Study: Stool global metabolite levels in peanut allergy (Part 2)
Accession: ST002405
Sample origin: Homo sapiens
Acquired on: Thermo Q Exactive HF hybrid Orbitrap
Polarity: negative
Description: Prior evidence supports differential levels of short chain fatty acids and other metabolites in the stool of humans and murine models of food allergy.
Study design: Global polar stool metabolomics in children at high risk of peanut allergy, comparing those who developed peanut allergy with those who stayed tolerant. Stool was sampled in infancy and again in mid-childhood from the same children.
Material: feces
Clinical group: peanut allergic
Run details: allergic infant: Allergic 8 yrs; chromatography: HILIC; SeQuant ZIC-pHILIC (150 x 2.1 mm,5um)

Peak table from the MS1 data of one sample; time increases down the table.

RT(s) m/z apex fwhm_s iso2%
392 106.0414 6.8e4 7 -
392 84.9500 5.9e4 12 -
392 112.0520 5.9e4 8 -
392 87.0587 5.9e4 16 -
392 173.0926 4.6e4 8 -
393 143.0707 1.2e5 20 -
393 267.1238 1.1e5 44 -
393 306.1307 1.0e5 19 -
393 122.0238 5.8e4 16 -
393 84.9503 4.8e4 13 -
393 127.0757 4.7e4 8 -
395 82.9530 2.0e5 11 -
395 181.0938 8.5e4 17 -
395 122.0321 5.8e4 7 -
395 135.0444 5.3e4 13 -
396 93.0003 8.6e4 16 -
396 133.0574 6.3e4 28 -
398 167.0345 2.9e5 14 -
398 106.0416 1.0e5 12 -
398 111.0442 5.4e4 9 -
398 236.0559 5.2e4 25 -
398 87.0297 5.1e4 15 -
398 191.0198 4.6e4 10 -
398 281.0894 4.4e4 27 -
399 238.0719 1.6e5 16 -
399 115.0447 1.0e5 31 -
399 109.0286 8.2e4 13 -
399 106.0415 7.9e4 8 -
399 139.0393 7.8e4 13 -
400 169.0613 1.3e5 20 -
400 129.0186 1.0e5 16 -
400 108.0208 8.1e4 12 -
400 181.0057 7.8e4 14 -
400 115.0755 7.7e4 19 -
400 112.0508 6.8e4 15 -
400 290.1068 5.0e4 22 -
400 135.0445 4.6e4 12 -
400 95.9792 4.5e4 14 -
400 186.0767 4.5e4 23 -
402 159.0293 2.5e5 22 -
402 144.0660 2.0e5 22 -
402 380.9916 8.7e4 17 -
402 191.0192 4.9e4 17 -
403 223.0641 1.5e5 25 -
403 147.0292 1.0e5 18 -
403 165.0663 7.6e4 22 -
403 243.1492 7.2e4 28 -
403 425.1200 6.4e4 18 -
403 112.0520 5.3e4 12 -
403 271.1551 4.6e4 36 -
403 213.0877 4.4e4 22 -
405 116.0708 1.5e5 7 -
405 114.9354 6.5e4 19 -
406 95.9792 4.8e4 15 -
408 185.0451 1.2e5 21 -
408 314.1243 1.0e5 26 -
408 147.0294 1.0e5 9 -
408 123.9014 8.7e4 15 -
408 171.1384 5.4e4 20 -
409 143.1070 1.2e5 61 -
409 115.0756 8.8e4 22 -
409 277.0827 8.4e4 24 -
409 300.3487 6.6e4 10 -
411 157.1228 1.5e5 46 -
412 149.0601 7.1e4 18 -
412 459.1728 6.3e4 21 -
412 98.0239 4.6e4 24 -
414 166.0537 2.8e5 131 -
414 173.0926 2.4e5 28 -
414 234.0981 8.9e4 22 -
414 249.0074 5.0e4 18 -
414 105.9352 4.6e4 29 -
414 135.0656 4.5e4 14 -
415 164.1086 2.7e5 9 -
415 492.1838 1.3e5 14 -
415 431.1782 1.1e5 21 -
415 171.5869 9.0e4 28 -
417 344.1826 2.3e5 32 -
417 287.1498 1.2e5 38 -
417 101.0234 9.4e4 14 -
417 123.9014 8.6e4 19 -
417 225.0402 5.8e4 21 -
417 92.0207 5.5e4 19 -
417 189.0399 5.2e4 11 -
418 115.0390 1.0e5 17 -
418 324.0229 9.0e4 23 -
418 174.9852 5.8e4 32 -
418 248.0537 5.5e4 16 -
418 175.0609 5.0e4 23 -
418 136.0338 4.9e4 5 -
418 72.9920 4.8e4 41 -
418 131.0343 4.8e4 24 -
418 150.0224 4.6e4 8 -
418 341.1353 4.4e4 22 -
420 204.9807 2.6e5 18 -
420 164.0348 2.5e5 17 -
420 130.0865 2.1e5 17 -
420 408.1411 1.7e5 12 -
420 147.0444 1.6e5 12 -
420 154.0502 1.6e5 15 -
420 125.0349 1.3e5 36 -
420 176.0381 1.3e5 21 -
420 96.9687 1.2e5 47 -
420 90.0269 9.6e4 8 -
420 215.0556 9.5e4 26 -
420 304.1513 8.9e4 31 -
420 206.0487 8.5e4 24 -
420 122.0240 7.2e4 28 -
420 99.0078 6.5e4 28 -
420 206.9963 6.2e4 24 -
420 179.0456 5.7e4 21 -
420 129.0551 5.5e4 17 -
420 197.0450 5.3e4 29 -
420 335.1247 5.0e4 15 -
420 288.1089 4.9e4 28 -
420 447.1738 4.8e4 14 -
420 404.1312 4.8e4 17 -
420 175.0244 4.6e4 18 -
420 103.9980 4.4e4 51 -
421 185.0926 3.2e5 84 -
421 163.0243 9.5e4 28 -
421 165.0681 8.3e4 13 -
421 497.2345 7.2e4 17 -
421 274.1410 6.9e4 46 -
421 204.0636 6.5e4 12 -
421 355.1358 6.4e4 21 -
421 190.0714 5.8e4 21 -
421 254.0666 5.3e4 21 -
421 281.1139 5.2e4 31 -
421 135.0655 4.7e4 8 -
421 410.1562 4.6e4 8 -
421 165.1122 4.4e4 17 -
423 216.0510 1.4e5 23 -
423 114.9354 8.5e4 15 -
423 230.1030 6.9e4 21 -
423 163.5734 5.6e4 13 -
423 119.0591 4.6e4 5 -
424 248.0543 6.4e4 7 -
424 95.9792 6.1e4 36 -
424 231.0680 5.6e4 9 -
424 116.9276 5.5e4 9 -
424 74.9896 5.3e4 20 -
424 164.5707 5.3e4 12 -
426 173.0450 1.4e5 55 -
426 135.0584 1.3e5 14 -
426 350.1092 1.2e5 25 -
426 174.0403 1.1e5 25 -
426 299.1498 1.1e5 27 -
426 154.0504 9.4e4 10 -
426 308.0735 9.0e4 17 -
426 176.0560 9.0e4 19 -
426 322.0920 6.5e4 10 -
426 195.0326 6.3e4 31 -
426 212.0560 6.3e4 22 -
426 99.0079 6.2e4 7 -
427 164.0322 2.9e5 12 -
427 117.0769 2.3e5 9 -
427 89.0382 2.0e5 15 -
427 349.1613 1.5e5 31 -
427 122.0237 6.4e4 17 -
427 198.0766 6.3e4 16 -
427 306.1306 5.7e4 36 -
429 89.0080 3.1e5 6 -
429 103.0391 1.3e5 13 -
429 90.9703 9.4e4 39 -
429 291.0984 9.0e4 23 -
429 189.0400 8.2e4 28 -
429 300.1096 7.9e4 10 -
429 213.0876 5.4e4 21 -
429 253.0828 4.7e4 22 -
430 157.0125 3.0e5 17 -
430 300.3517 1.1e5 9 -
430 219.0130 8.9e4 17 -
430 114.9355 7.8e4 30 -
430 162.0227 7.3e4 20 -
430 293.0518 7.3e4 13 -
430 91.0277 6.9e4 20 -
430 227.0670 6.6e4 20 -
430 172.0243 5.9e4 16 -
430 216.0873 5.3e4 38 -
430 129.0549 5.2e4 20 -
430 92.0245 5.1e4 9 -
430 116.0345 5.0e4 12 -
430 143.0345 5.0e4 15 -
430 147.0292 4.9e4 20 -
430 204.0331 4.8e4 13 -
430 99.0439 4.4e4 20 -
432 117.0322 2.9e5 10 -
432 202.1079 2.7e5 22 -
432 177.0763 2.0e5 23 -
432 200.0559 1.2e5 28 -
432 285.1090 1.1e5 25 -
432 135.0026 9.9e4 10 -
432 135.0592 9.4e4 9 -
432 173.0640 8.2e4 22 -
432 115.0755 8.2e4 17 -
432 91.0550 7.5e4 18 -
432 136.0274 7.2e4 16 -
432 251.1035 6.8e4 23 -
432 348.1045 6.3e4 32 -
